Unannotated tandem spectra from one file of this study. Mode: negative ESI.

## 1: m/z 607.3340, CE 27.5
large, 10-100%: 607.333,61.987,475.291,313.238,71.013,59.013. small, 0-10%: 101.023,73.028,85.028,89.023,113.023,99.007,457.282,72.992,57.033,83.013,125.023,476.288,97.028,171.102,187.039,116.928,589.329,87.007,295.228,559.539,111.008,66.925.

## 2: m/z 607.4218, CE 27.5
large, 10-100%: 59.013. small, 0-10%: 193.850,370.669,97.095,231.253,199.226,490.022,50.049.

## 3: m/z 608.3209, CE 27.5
large, 10-100%: 88.987,89.023,60.992. small, 0-10%: 279.233,88.003,78.958,89.990,61.987,152.995.

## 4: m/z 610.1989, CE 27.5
large, 10-100%: 61.987. small, 0-10%: 301.032,96.959,300.027,272.028,271.024,223.061,302.038.

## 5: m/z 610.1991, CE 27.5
large, 10-100%: 61.987.

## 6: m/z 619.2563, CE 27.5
large, 10-100%: 459.183,533.220,619.257,518.196,460.186,534.222,473.198,416.165. small, 0-10%: 519.200,532.210,474.207,587.232,415.155,417.167,503.174,431.186,429.172,430.179,434.171,444.158,401.138,501.197,500.179,263.740,481.713,485.161,65.887,66.918.

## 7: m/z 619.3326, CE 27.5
large, 10-100%: 105.018. small, 0-10%: 72.992,75.007,59.012,100.039,103.039,78.958,103.002.

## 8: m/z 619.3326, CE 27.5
large, 10-100%: 105.018. small, 0-10%: 72.992,75.007,70.023,100.039,59.012,61.987,106.021,279.232,78.958,72.008,540.480,196.980,199.949,121.872,89.097,328.798,61.023.

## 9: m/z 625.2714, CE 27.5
large, 10-100%: 625.270,183.138,59.013,71.013,89.023,101.023,227.128. small, 0-10%: 165.128,113.023,397.134,184.141,61.987,463.253,415.147,85.028,87.007,125.023,73.028,119.034,83.013,161.044,97.028,235.080,223.061,95.013,179.055,88.987,111.080.

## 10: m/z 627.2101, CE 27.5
large, 10-100%: 627.210,551.194,495.168,552.198. small, 0-10%: 595.184,481.150,452.149,496.171,540.169,572.152,536.167,586.172,596.184,508.181,535.162,482.153,555.187,509.179,451.142,493.153,539.159,73.028,438.133,480.144,437.123,453.152,512.131,568.157.

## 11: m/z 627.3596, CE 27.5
large, 10-100%: 627.360,59.013,61.987,101.023,71.013. small, 0-10%: 72.992,85.028,465.306,73.028,75.007,113.023,83.013,609.347,111.008,57.033,88.987,87.008,89.023,152.896,242.116,309.981,216.226,219.135,292.343,447.302,71.926,95.012,174.823.

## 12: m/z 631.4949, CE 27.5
large, 10-100%: 277.218. small, 0-10%: 278.222,183.102,222.162,138.069,54.950,278.194.

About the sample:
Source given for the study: Polygonatum cyrtonema
Acquired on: Q Exactive
Study: Reference metabolome of Polygonatum cyrtonema, several tissues, redundant spectra removed
